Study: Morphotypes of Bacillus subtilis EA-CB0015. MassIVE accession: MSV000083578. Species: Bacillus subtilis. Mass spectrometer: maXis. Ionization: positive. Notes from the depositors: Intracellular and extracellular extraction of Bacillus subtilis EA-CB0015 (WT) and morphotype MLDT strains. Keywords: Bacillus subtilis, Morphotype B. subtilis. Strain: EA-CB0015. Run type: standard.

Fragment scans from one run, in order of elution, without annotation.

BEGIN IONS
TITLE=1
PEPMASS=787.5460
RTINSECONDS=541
164.923 6
170.089 5
193.064 5
195.004 100
197.077 9
253.105 6
284.815 7
307.158 7
593.560 8
783.170 9
784.184 27
785.183 15
785.213 17
787.552 12
END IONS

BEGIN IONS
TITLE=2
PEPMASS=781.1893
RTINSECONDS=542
167.056 17
223.062 19
225.043 11
285.009 17
299.065 20
300.059 13
301.062 15
355.066 30
356.073 22
357.067 15
359.027 14
361.028 11
373.101 14
781.189 100
END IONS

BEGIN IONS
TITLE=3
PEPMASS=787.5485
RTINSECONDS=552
190.902 22
195.003 100
196.009 6
224.048 7
270.006 6
282.813 6
373.210 7
397.179 6
407.200 6
589.447 8
593.554 11
594.557 6
615.205 6
625.276 6
END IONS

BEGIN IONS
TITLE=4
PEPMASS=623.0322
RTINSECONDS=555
289.942 7
331.951 15
351.957 9
353.955 7
393.968 21
413.978 16
415.972 16
455.986 27
475.993 23
477.989 41
540.005 100
541.007 12
558.015 37
623.032 88
END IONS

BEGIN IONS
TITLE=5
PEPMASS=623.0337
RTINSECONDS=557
289.943 7
331.953 11
351.961 10
393.971 25
411.982 6
413.978 16
415.972 9
455.986 17
475.993 16
477.990 36
540.006 100
541.006 10
558.017 30
623.033 76
END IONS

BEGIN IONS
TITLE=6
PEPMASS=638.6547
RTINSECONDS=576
123.043 6
179.111 4
180.105 4
197.085 7
253.100 4
309.327 22
310.311 100
311.318 12
312.318 5
327.334 50
328.346 16
593.614 7
594.601 10
595.606 5
END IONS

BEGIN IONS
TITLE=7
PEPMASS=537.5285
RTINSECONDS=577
123.083 7
167.059 11
267.120 6
281.293 7
282.278 100
283.285 20
299.062 10
299.303 13
300.306 13
305.131 6
309.105 10
310.106 11
363.794 9
367.155 7
END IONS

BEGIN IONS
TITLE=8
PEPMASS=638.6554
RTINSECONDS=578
113.096 4
155.021 5
235.160 4
251.181 4
281.104 4
299.296 6
309.323 25
310.214 5
310.312 100
311.311 22
327.338 36
365.157 5
593.598 10
594.596 10
END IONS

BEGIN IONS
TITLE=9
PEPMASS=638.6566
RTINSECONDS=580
124.089 6
207.142 5
282.274 5
302.149 5
309.322 38
310.310 100
311.311 33
313.284 5
327.264 5
327.340 48
328.336 14
426.382 4
471.187 4
593.603 9
END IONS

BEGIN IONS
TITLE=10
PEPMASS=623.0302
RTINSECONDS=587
289.945 13
331.953 14
333.949 10
351.963 12
393.971 18
413.973 17
415.971 18
455.987 22
475.993 24
477.987 50
540.007 100
541.004 11
558.016 35
623.031 72
END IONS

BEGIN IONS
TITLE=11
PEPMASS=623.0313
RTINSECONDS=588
331.952 12
351.962 11
373.962 8
393.966 16
413.974 12
415.971 12
455.985 23
457.984 9
475.992 21
477.989 33
540.005 100
541.010 11
558.014 30
623.031 79
END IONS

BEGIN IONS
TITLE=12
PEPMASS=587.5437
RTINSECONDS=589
109.094 8
132.991 7
189.126 6
208.107 6
223.096 6
252.088 6
257.038 6
295.176 6
312.182 6
327.152 7
375.244 6
400.213 8
558.027 15
587.545 100
END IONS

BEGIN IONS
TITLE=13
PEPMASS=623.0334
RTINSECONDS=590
331.955 14
351.961 12
353.959 9
393.972 29
413.977 22
415.975 17
455.989 30
457.984 10
475.999 25
477.992 38
540.005 100
541.009 16
558.016 32
623.034 91
END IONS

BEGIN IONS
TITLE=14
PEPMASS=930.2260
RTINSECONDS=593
195.003 19
223.065 21
285.015 16
299.064 28
301.063 24
355.070 37
356.065 29
357.074 30
359.030 38
360.022 18
361.024 15
430.094 24
431.075 16
930.234 100
END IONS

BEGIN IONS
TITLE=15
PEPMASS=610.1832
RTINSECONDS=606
149.046 17
167.058 36
239.094 99
281.048 20
285.011 79
287.009 16
299.060 71
300.062 28
303.018 31
344.978 18
355.069 100
356.068 36
357.068 12
418.993 28
END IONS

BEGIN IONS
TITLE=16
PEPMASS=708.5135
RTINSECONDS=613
209.071 9
325.156 9
439.199 36
440.207 13
495.263 100
496.266 32
551.333 90
552.337 35
553.341 13
607.388 36
608.396 29
663.450 35
664.456 28
665.478 9
END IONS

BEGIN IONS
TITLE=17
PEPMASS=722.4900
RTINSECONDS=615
439.202 6
495.265 33
496.267 7
497.273 3
551.324 29
552.328 10
553.338 2
607.315 2
607.392 27
608.394 11
663.462 8
664.456 5
685.435 100
686.440 5
END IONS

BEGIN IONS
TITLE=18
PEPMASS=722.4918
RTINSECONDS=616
439.202 5
495.264 26
496.268 7
551.330 29
552.334 11
553.334 2
607.298 1
607.392 21
608.351 3
608.395 4
663.451 14
664.450 3
685.434 100
686.445 8
END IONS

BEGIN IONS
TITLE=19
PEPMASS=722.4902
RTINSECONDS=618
237.114 6
439.201 9
440.205 6
495.208 3
495.265 34
496.263 9
551.326 31
552.321 11
607.387 10
608.392 6
663.459 14
664.455 6
685.436 100
686.438 6
END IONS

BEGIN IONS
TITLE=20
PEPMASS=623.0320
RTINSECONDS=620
209.080 7
290.931 9
311.002 7
329.948 7
351.959 9
393.972 26
413.973 21
455.993 14
475.994 16
477.988 25
540.005 100
541.009 6
558.014 31
623.024 61
END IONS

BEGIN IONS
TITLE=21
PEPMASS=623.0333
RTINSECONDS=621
268.985 11
290.929 11
329.955 13
334.938 11
393.962 24
395.962 10
415.971 26
455.984 21
476.001 14
477.984 38
539.999 71
540.998 16
558.018 30
623.031 100
END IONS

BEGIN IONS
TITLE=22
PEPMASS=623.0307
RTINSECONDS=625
125.993 13
289.946 14
290.001 14
331.957 17
351.956 11
393.973 18
413.977 22
415.971 22
475.981 14
477.991 43
540.009 100
541.007 11
558.009 32
623.033 99
END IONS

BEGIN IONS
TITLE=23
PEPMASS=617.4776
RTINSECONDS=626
146.984 4
223.089 6
263.168 3
283.118 5
333.159 4
371.035 3
377.160 3
558.021 4
559.518 100
560.519 39
561.518 10
615.462 3
615.493 4
615.571 13
END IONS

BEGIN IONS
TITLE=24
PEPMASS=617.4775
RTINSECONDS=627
179.115 4
195.097 6
219.096 5
258.866 3
274.944 3
277.123 4
279.094 4
317.128 5
559.514 100
560.455 3
560.519 32
561.516 8
615.495 4
615.580 19
END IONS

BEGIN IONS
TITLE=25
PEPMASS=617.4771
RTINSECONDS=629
123.043 9
124.051 5
158.965 4
162.051 5
175.074 6
181.087 4
209.114 5
217.079 5
249.102 5
256.964 5
559.512 100
560.519 32
561.512 10
615.585 26
END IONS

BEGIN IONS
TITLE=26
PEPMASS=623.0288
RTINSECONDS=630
123.045 12
315.193 15
331.956 13
393.980 38
413.970 21
415.975 12
455.996 12
475.988 14
477.984 46
540.007 100
558.014 42
559.016 12
560.514 31
623.029 92
END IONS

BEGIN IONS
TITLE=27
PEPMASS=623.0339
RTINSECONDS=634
125.988 13
254.933 11
331.953 16
373.962 11
393.967 24
415.975 22
455.980 33
475.987 26
477.991 25
478.974 13
539.916 11
540.010 94
558.013 24
623.035 100
END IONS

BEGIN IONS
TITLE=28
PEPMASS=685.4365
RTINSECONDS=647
160.031 4
176.065 5
181.076 5
193.085 4
209.073 5
215.066 5
221.110 4
226.952 5
237.108 5
309.026 5
323.156 4
329.156 4
496.309 4
685.435 100
END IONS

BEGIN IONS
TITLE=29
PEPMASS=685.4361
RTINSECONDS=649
97.099 3
147.006 3
197.085 4
216.929 4
226.957 7
238.115 4
253.107 3
267.121 4
276.944 4
421.751 4
455.183 4
497.031 4
683.373 4
685.437 100
END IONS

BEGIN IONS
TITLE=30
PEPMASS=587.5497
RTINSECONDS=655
123.049 16
134.967 6
169.046 7
177.129 6
226.952 9
287.009 10
307.160 11
341.122 6
449.802 7
519.258 8
520.211 7
585.276 6
585.548 6
587.548 100
END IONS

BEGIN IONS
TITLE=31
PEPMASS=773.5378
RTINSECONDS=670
195.003 100
196.014 19
197.007 6
275.032 6
278.980 7
281.134 6
329.130 7
337.027 6
339.035 7
399.196 8
489.264 11
518.294 8
580.529 7
711.555 7
END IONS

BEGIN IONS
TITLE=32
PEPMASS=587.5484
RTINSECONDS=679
135.969 4
139.019 4
181.088 7
195.101 7
205.054 5
211.099 5
227.033 5
229.089 5
237.105 6
277.137 5
315.193 8
426.090 4
452.151 5
587.547 100
END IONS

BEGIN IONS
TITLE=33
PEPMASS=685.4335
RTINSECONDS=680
158.953 8
172.073 7
179.063 8
181.089 9
197.073 12
197.113 7
218.920 8
226.949 13
247.129 7
303.233 7
393.153 9
416.209 7
615.600 12
685.436 100
END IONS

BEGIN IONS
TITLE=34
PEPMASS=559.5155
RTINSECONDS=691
132.990 6
161.096 6
174.957 7
187.982 7
195.027 6
223.101 7
239.132 6
241.037 6
267.084 6
295.155 8
327.169 9
423.202 8
464.191 6
559.518 100
END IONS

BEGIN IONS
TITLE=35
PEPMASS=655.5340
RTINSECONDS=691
137.060 8
158.963 7
160.007 6
166.094 6
179.108 8
207.957 6
209.080 10
316.188 6
323.163 6
587.455 7
587.545 100
588.558 65
589.550 17
589.601 7
END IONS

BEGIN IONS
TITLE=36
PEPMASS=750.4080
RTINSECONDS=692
158.967 6
184.974 5
198.973 6
512.263 4
551.472 4
693.352 7
709.292 5
709.383 100
710.385 54
711.284 7
711.377 34
712.379 15
747.379 4
750.397 5
END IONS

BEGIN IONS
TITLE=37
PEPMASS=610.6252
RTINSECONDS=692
213.017 3
281.295 24
282.279 89
283.273 15
299.305 24
300.312 11
301.287 3
309.328 11
310.307 100
311.314 16
327.340 27
328.330 4
565.572 8
566.561 5
END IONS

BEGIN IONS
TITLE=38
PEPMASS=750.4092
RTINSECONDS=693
209.080 5
217.930 6
226.959 11
241.987 6
261.025 6
363.172 5
367.177 7
433.070 5
441.222 5
709.382 100
710.381 49
711.287 5
711.381 58
712.383 20
END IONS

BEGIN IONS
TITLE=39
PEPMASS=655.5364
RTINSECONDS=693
158.967 6
179.111 6
236.070 8
245.076 9
263.079 6
309.165 6
341.120 6
393.190 5
433.971 7
489.416 6
587.547 100
588.475 12
588.550 51
589.538 6
END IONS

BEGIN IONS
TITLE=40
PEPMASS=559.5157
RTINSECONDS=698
132.992 6
158.966 9
176.062 7
177.011 7
195.095 10
219.104 9
249.109 6
292.098 6
325.163 7
357.203 6
361.271 7
425.228 8
489.049 7
559.515 100
END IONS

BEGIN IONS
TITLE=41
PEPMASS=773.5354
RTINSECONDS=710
147.008 7
181.081 10
195.005 100
221.086 7
226.952 15
280.190 7
301.115 7
345.155 7
369.129 7
373.048 7
404.175 8
411.199 7
579.531 18
657.578 7
END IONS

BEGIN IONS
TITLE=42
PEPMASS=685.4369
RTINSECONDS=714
109.103 8
176.066 8
179.067 10
181.071 7
193.082 7
194.043 5
209.080 13
229.008 6
248.091 7
249.107 5
253.140 7
285.125 7
619.534 9
685.438 100
END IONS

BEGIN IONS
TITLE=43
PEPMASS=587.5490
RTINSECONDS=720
123.049 8
123.084 4
127.092 4
147.109 4
184.986 4
195.096 4
223.131 4
233.981 4
244.979 4
257.077 4
301.093 4
397.003 4
434.187 4
587.547 100
END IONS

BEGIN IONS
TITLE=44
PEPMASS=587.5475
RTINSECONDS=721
123.043 3
132.993 3
170.961 4
176.065 3
186.995 3
193.085 4
197.077 3
215.072 3
249.073 3
289.059 3
291.122 3
392.998 3
585.279 3
587.549 100
END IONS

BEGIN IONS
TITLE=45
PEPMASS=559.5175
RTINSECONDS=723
125.022 7
149.052 7
158.959 9
170.031 6
181.083 6
184.892 8
207.102 6
287.014 8
287.970 6
295.148 7
393.181 9
395.156 6
557.484 8
559.515 100
END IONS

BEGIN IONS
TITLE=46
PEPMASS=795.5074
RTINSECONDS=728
158.971 10
193.127 8
198.975 100
216.984 18
275.132 7
285.811 7
301.208 11
330.267 7
342.048 7
365.202 10
567.195 7
579.532 11
607.559 11
795.508 67
END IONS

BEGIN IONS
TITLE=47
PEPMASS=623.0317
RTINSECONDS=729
125.993 8
247.932 8
290.936 13
331.954 21
393.967 24
413.976 18
415.971 19
455.993 20
475.991 21
477.989 45
540.006 100
541.002 10
558.021 25
623.034 82
END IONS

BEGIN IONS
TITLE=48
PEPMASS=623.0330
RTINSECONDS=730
331.954 21
351.962 9
352.944 9
393.968 44
413.981 21
415.970 18
455.986 24
457.986 11
475.995 29
477.991 37
540.008 100
540.999 14
558.020 43
623.030 98
END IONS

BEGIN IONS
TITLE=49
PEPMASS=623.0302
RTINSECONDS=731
226.955 14
274.935 11
331.954 14
351.959 21
353.956 11
393.967 25
413.976 21
415.973 16
455.994 17
475.995 22
477.987 36
540.004 100
558.017 36
623.031 92
END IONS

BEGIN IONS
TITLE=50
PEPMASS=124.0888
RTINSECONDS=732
106.071 5
107.061 4
108.068 5
121.092 5
122.101 8
124.089 100
END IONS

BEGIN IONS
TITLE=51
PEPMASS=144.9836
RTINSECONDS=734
103.958 8
105.957 6
121.944 2
121.969 100
123.965 28
131.965 10
132.066 3
END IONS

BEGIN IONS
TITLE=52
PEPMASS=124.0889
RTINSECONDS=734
105.056 3
107.061 12
108.058 3
120.081 4
122.049 4
122.088 6
124.089 100
END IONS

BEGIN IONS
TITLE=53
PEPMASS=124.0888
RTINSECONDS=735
107.066 10
122.080 8
122.100 8
124.090 100
END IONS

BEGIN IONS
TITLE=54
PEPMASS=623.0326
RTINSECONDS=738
289.945 7
331.953 7
351.960 10
393.971 24
413.976 13
415.975 13
455.986 19
457.990 6
475.998 19
477.988 33
540.007 100
541.006 9
558.016 29
623.033 85
END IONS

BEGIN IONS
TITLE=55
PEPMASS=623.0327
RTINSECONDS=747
289.943 9
331.952 14
351.958 11
393.970 24
413.977 16
415.971 17
455.986 25
457.981 7
475.993 24
477.990 44
540.006 100
541.007 11
558.017 35
623.032 86
END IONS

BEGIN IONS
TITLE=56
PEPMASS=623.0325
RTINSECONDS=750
289.943 7
331.955 13
351.958 9
393.970 26
413.975 15
415.973 17
455.987 21
457.982 9
475.993 24
477.989 40
540.006 100
541.007 12
558.017 35
623.032 88
END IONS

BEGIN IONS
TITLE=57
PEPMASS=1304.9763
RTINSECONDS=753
582.015 10
602.031 6
622.030 6
663.950 6
681.954 13
683.953 33
684.942 5
685.946 16
701.961 100
702.963 9
703.957 39
704.961 6
711.965 11
713.960 6
END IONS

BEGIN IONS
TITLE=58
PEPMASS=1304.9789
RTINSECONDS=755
582.020 11
602.025 7
622.032 5
637.944 6
681.956 13
683.952 41
684.954 6
685.944 15
701.961 100
702.965 12
703.959 49
711.963 15
713.956 7
1304.987 6
END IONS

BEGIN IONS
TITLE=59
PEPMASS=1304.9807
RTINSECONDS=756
582.019 6
602.018 8
637.937 3
661.953 3
681.955 11
683.948 25
684.949 4
685.948 11
701.962 100
702.964 12
703.959 45
704.961 8
711.958 18
713.960 6
END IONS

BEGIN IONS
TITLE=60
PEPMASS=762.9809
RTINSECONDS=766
477.984 19
539.999 32
598.004 20
602.024 71
622.032 22
647.967 18
666.962 15
675.959 20
677.965 100
678.977 28
695.974 95
721.956 57
739.964 68
740.965 18
END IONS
